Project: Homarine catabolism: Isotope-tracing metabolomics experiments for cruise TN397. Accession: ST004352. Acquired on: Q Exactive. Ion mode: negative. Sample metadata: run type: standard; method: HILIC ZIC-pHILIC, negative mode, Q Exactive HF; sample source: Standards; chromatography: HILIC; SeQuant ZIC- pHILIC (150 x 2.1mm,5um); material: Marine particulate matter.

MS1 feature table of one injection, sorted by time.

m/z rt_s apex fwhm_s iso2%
61.0041 773 1.1e5 6 -
61.0359 773 9.4e4 41 -
117.0199 773 8.4e4 19 -
137.0460 773 7.7e4 11 -
188.0936 773 7.4e4 11 -
213.0892 773 5.5e4 17 -
195.0508 773 3.9e4 13 -
210.9862 774 4.7e4 10 -
205.0730 775 6.3e4 25 -
200.0574 775 5.8e4 23 -
146.0352 776 1.4e5 39 -
178.0617 776 9.9e4 6 -
107.0369 776 9.5e4 15 -
115.0390 776 9.1e4 62 -
176.0824 776 6.0e4 44 -
180.0773 776 5.9e4 6 -
162.0303 776 5.1e4 17 -
80.0242 776 4.5e4 14 -
149.0348 776 4.3e4 19 -
137.0541 776 3.9e4 8 -
61.0173 776 2.5e5 7 -
61.0270 776 9.6e4 11 -
132.0387 776 5.2e4 30 -
363.0788 778 7.1e4 13 -
165.0187 778 3.8e4 15 -
117.0182 780 1.2e5 23 -
158.0353 780 5.8e4 27 -
118.0037 781 4.3e4 22 -
61.0056 782 5.3e4 16 -
94.9632 782 4.2e4 28 -
628.0443 783 6.3e4 4 -
157.0115 783 4.8e4 16 -
302.5339 784 2.6e5 10 -
177.0412 784 4.2e4 15 -
80.0107 784 3.9e4 11 -
61.0270 785 8.4e4 26 -
144.0195 786 4.1e4 6 -
107.0240 787 3.6e5 78 -
230.1048 787 4.7e4 55 -
204.0887 788 4.8e4 28 -
93.0003 788 4.5e4 6 -
132.0389 788 4.5e4 6 -
237.0895 788 4.1e4 31 -
150.9699 788 3.8e4 7 -
158.0546 788 3.8e4 13 -
207.9769 788 9.2e4 12 -
121.0591 788 5.9e4 37 -
61.0038 789 1.0e5 9 -
103.0390 789 4.3e4 36 -
237.0551 790 1.5e5 11 -
168.9902 791 1.7e5 13 -
78.9579 791 7.6e4 17 -
96.9686 792 4.3e5 19 -
114.0550 792 5.1e4 29 -
207.0884 795 4.1e4 6 -
155.0355 796 7.3e4 7 -
126.0300 796 6.1e4 33 -
135.0192 796 4.7e4 33 -
199.0622 796 4.6e4 37 -
149.0348 796 4.5e4 11 -
147.0556 796 4.3e4 13 -
122.0238 798 3.3e5 14 -
221.0601 798 3.1e5 13 -
91.0210 798 2.4e5 257 -
221.9720 799 2.7e5 12 -
61.0042 799 9.1e4 18 -
279.9633 799 4.7e4 10 -
91.0389 799 4.4e4 17 -
156.9424 799 4.0e4 18 -
126.0187 799 3.8e4 11 -
166.0139 800 1.1e5 11 -
205.9945 800 5.1e4 10 -
167.0568 800 4.1e4 23 -
127.0140 801 5.0e4 7 -
229.0844 801 4.3e4 16 -
95.0240 803 4.7e5 84 -
76.9869 803 4.5e5 4 -
110.0349 803 4.4e5 186 -
117.0198 803 1.2e5 13 -
178.0616 803 1.1e5 6 -
148.0620 803 1.0e5 6 -
180.0773 803 5.2e4 44 -
118.0037 803 4.5e4 14 -
92.0131 803 4.2e4 11 -
141.0661 803 4.0e4 14 -
227.0767 803 3.9e4 18 -
123.0299 803 3.8e4 12 -
149.0349 803 3.8e4 5 -
61.0166 807 4.0e5 6 -
61.0174 808 2.4e5 27 -
100.9845 808 1.1e5 90 -
112.9846 808 4.4e4 6 -
61.9960 809 4.4e5 11 -
93.0447 809 7.4e4 27 -
108.0444 809 5.7e4 12 -
125.0711 809 4.7e4 83 -
107.0369 810 8.0e4 30 -
149.0541 810 4.6e4 28 -
122.0543 810 4.4e4 13 -
135.0384 810 3.8e4 28 -
213.0734 811 5.3e4 19 -
133.9843 812 1.3e5 107 -
210.0592 812 4.1e4 15 -
122.9748 813 9.6e4 19 -
188.0937 813 4.3e4 59 -
156.9424 813 3.9e4 11 -
237.0894 813 3.9e4 9 -
229.0118 814 3.5e5 13 -
154.0614 814 6.1e4 66 -
134.9810 814 1.5e5 49 -
103.0026 814 5.1e4 35 -
172.0704 814 5.1e4 18 -
99.0553 814 3.8e4 37 -
165.0187 815 3.8e4 6 -
99.0077 816 4.0e4 48 -
141.0006 816 3.9e4 15 -
245.0140 817 5.6e4 26 -
81.0447 818 4.9e5 11 -
112.0142 819 4.8e4 32 -
192.9720 820 8.1e4 44 -
80.0107 820 4.2e4 23 -
153.0297 820 4.1e4 52 -
61.0273 821 6.6e4 7 -
83.9930 821 4.7e4 71 -
66.0165 821 4.0e4 6 -
133.0133 822 5.9e4 21 -
203.0571 822 4.0e4 16 -
104.0243 823 1.4e5 6 -
119.0353 823 5.6e4 92 -
123.0302 823 5.5e4 8 -
164.0652 823 4.8e4 22 -
96.0194 823 4.0e4 12 -
134.0463 824 5.5e4 35 -
80.0242 824 5.1e4 30 -
208.9497 824 4.4e4 20 -
61.0167 825 3.0e5 5 -
87.0440 825 2.6e5 61 -
100.9981 825 5.0e4 9 -
214.0809 827 5.7e4 12 -
170.0466 827 5.6e4 9 -
121.0591 827 5.4e4 41 -
149.0348 827 3.9e4 6 -
165.0188 827 3.9e4 5 -
426.0230 827 6.9e4 14 -
102.0550 827 5.7e4 23 -
127.0503 828 1.1e5 22 -
117.0197 828 7.6e4 14 -
256.9468 828 4.8e4 10 -
168.0773 828 4.5e4 5 -
211.0736 828 4.4e4 14 -
135.0192 828 4.3e4 24 -
160.0703 828 4.1e4 37 -
68.0243 828 4.1e4 12 -
124.0588 828 3.9e4 13 -
61.0094 829 5.5e4 38 -
90.0087 830 4.4e5 16 -
61.0013 830 1.7e5 9 -
133.0398 830 1.6e5 28 -
196.0626 830 8.7e4 23 -
107.0369 830 8.7e4 29 -
182.0467 830 4.2e4 9 -
210.0592 830 3.8e4 6 -
213.0891 831 8.4e4 55 -
61.0269 831 8.2e4 29 -
61.0367 831 7.0e4 7 -
141.0297 831 5.4e4 41 -
239.1056 831 5.1e4 5 -
93.0277 831 5.0e4 25 -
187.0733 831 4.2e4 20 -
127.0140 831 4.0e4 13 -
146.0463 831 4.0e4 21 -
135.9701 831 4.0e4 11 -
191.9752 832 7.1e4 46 -
466.0025 832 5.4e4 19 -
61.9960 834 4.7e5 28 -
61.0167 835 3.6e5 15 -
150.9587 835 5.1e4 38 -
156.9424 835 4.8e4 43 -
61.0021 836 1.2e5 4 -
108.0386 836 1.0e5 19 -
61.0358 836 9.5e4 20 -
61.0174 837 2.5e5 8 -
61.0265 837 5.9e4 12 -
200.0574 837 5.5e4 60 -
207.0888 837 3.8e4 7 -
176.0460 839 5.6e4 21 -
282.5224 839 4.3e4 7 -
157.0114 839 4.2e4 12 -
130.0401 840 4.9e5 134 -
123.0384 840 4.1e4 6 -
114.0550 841 7.5e4 6 -
587.0185 841 6.4e4 12 -
125.0711 841 5.6e4 80 -
172.0703 841 3.8e4 10 -
282.0207 842 1.6e5 12 -
237.0895 842 4.8e4 21 -
94.9632 842 4.5e4 11 -
61.0103 842 4.4e4 14 -
164.0652 842 4.0e4 14 -
194.9056 842 4.0e4 20 -
